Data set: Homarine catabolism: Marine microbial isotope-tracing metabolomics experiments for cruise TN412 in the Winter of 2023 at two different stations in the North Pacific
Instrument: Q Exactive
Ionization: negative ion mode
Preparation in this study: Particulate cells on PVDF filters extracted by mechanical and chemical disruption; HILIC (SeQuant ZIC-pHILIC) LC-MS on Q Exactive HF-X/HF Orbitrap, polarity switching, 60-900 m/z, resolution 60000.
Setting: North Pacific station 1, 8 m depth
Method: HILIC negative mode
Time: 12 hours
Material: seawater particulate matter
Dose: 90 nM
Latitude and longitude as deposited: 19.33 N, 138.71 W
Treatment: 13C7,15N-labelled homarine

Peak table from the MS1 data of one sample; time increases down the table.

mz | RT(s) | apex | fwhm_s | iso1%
212.132 | 362 | 5.2e4 | 136 | -
146.024 | 363 | 5.5e4 | 53 | -
61.027 | 365 | 8.4e4 | 19 | -
162.939 | 366 | 2.1e5 | 17 | -
115.920 | 366 | 4.0e4 | 11 | -
209.949 | 367 | 1.0e5 | 13 | -
95.975 | 367 | 4.6e4 | 10 | -
212.017 | 367 | 4.5e4 | 54 | -
157.012 | 368 | 4.4e4 | 30 | -
61.115 | 369 | 2.2e5 | 30 | -
256.236 | 369 | 1.3e5 | 395 | -
161.913 | 369 | 1.2e5 | 10 | -
243.899 | 369 | 6.4e4 | 6 | -
273.077 | 370 | 9.4e4 | 17 | -
227.031 | 370 | 4.8e4 | 10 | -
212.131 | 370 | 4.7e4 | 22 | -
61.005 | 371 | 1.0e5 | 11 | -
138.019 | 371 | 6.8e4 | 16 | -
473.283 | 371 | 5.3e4 | 10 | -
231.944 | 371 | 4.2e4 | 7 | -
91.039 | 372 | 1.7e5 | 18 | -
61.978 | 372 | 1.2e5 | 5 | -
123.663 | 373 | 3.5e4 | 9 | -
89.023 | 376 | 8.5e4 | 20 | -
199.170 | 376 | 5.5e4 | 6 | -
61.004 | 377 | 7.6e4 | 13 | -
82.040 | 379 | 3.9e4 | 16 | -
227.202 | 379 | 2.5e4 | 11 | -
144.060 | 380 | 1.2e5 | 21 | -
172.007 | 380 | 5.6e4 | 14 | -
129.018 | 381 | 5.5e4 | 38 | -
136.040 | 382 | 3.0e4 | 15 | -
87.008 | 382 | 2.9e4 | 11 | -
184.007 | 382 | 2.7e4 | 5 | -
72.969 | 383 | 3.3e4 | 12 | -
143.057 | 383 | 4.3e4 | 19 | -
239.107 | 383 | 2.9e4 | 18 | -
106.040 | 384 | 2.1e5 | 5 | -
239.140 | 384 | 7.1e4 | 42 | -
111.019 | 384 | 5.9e4 | 15 | -
178.933 | 385 | 3.5e4 | 5 | -
248.901 | 388 | 2.7e4 | 7 | -
61.004 | 389 | 5.3e4 | 8 | -
184.007 | 390 | 3.1e4 | 4 | -
188.939 | 390 | 2.8e4 | 6 | -
151.039 | 393 | 3.9e4 | 16 | -
178.933 | 393 | 3.7e4 | 10 | -
91.029 | 394 | 7.3e4 | 5 | -
207.066 | 395 | 5.6e4 | 25 | -
80.916 | 395 | 3.9e4 | 5 | -
112.985 | 395 | 3.5e4 | 81 | -
211.279 | 396 | 2.9e4 | 11 | -
212.875 | 396 | 2.8e4 | 10 | -
144.975 | 396 | 2.8e4 | 9 | -
96.008 | 396 | 2.3e4 | 6 | -
111.019 | 397 | 6.2e4 | 21 | -
221.155 | 397 | 4.5e4 | 23 | -
61.011 | 397 | 3.7e4 | 6 | -
287.993 | 397 | 3.4e4 | 11 | -
123.901 | 397 | 2.7e4 | 9 | -
327.986 | 397 | 2.6e4 | 6 | -
61.017 | 398 | 1.1e5 | 15 | -
61.027 | 398 | 7.5e4 | 14 | -
238.128 | 398 | 5.3e4 | 38 | -
61.009 | 398 | 3.5e4 | 6 | -
137.035 | 402 | 3.8e4 | 40 | -
80.916 | 402 | 3.4e4 | 23 | -
117.928 | 402 | 3.1e4 | 6 | -
100.985 | 403 | 1.2e5 | 61 | -
87.008 | 403 | 2.6e4 | 11 | -
220.887 | 404 | 9.1e4 | 97 | -
212.132 | 404 | 4.7e4 | 65 | -
215.092 | 405 | 3.9e4 | 23 | -
101.060 | 406 | 1.3e5 | 266 | -
260.880 | 406 | 5.6e4 | 18 | -
283.638 | 406 | 4.6e4 | 203 | -
311.169 | 406 | 3.9e4 | 9 | -
61.002 | 407 | 1.8e5 | 4 | -
83.024 | 407 | 1.7e5 | 4 | -
180.071 | 407 | 1.2e5 | 16 | -
109.040 | 407 | 9.9e4 | 4 | -
107.035 | 407 | 7.5e4 | 17 | -
132.056 | 407 | 6.6e4 | 8 | -
95.975 | 407 | 3.7e4 | 25 | -
148.112 | 407 | 3.0e4 | 21 | -
61.027 | 408 | 6.5e4 | 16 | -
182.931 | 408 | 4.8e4 | 61 | -
61.009 | 408 | 3.7e4 | 6 | -
157.011 | 408 | 3.6e4 | 21 | -
214.080 | 408 | 1.4e5 | 79 | -
283.629 | 408 | 3.9e4 | 20 | -
239.107 | 409 | 3.1e4 | 6 | -
101.980 | 411 | 3.3e4 | 16 | -
361.151 | 413 | 1.8e5 | 18 | 23
180.573 | 413 | 3.3e4 | 7 | -
130.014 | 413 | 2.1e4 | 9 | -
86.024 | 414 | 4.5e4 | 46 | -
272.019 | 414 | 3.1e4 | 6 | -
92.024 | 415 | 3.2e4 | 6 | -
61.017 | 416 | 8.2e4 | 26 | -
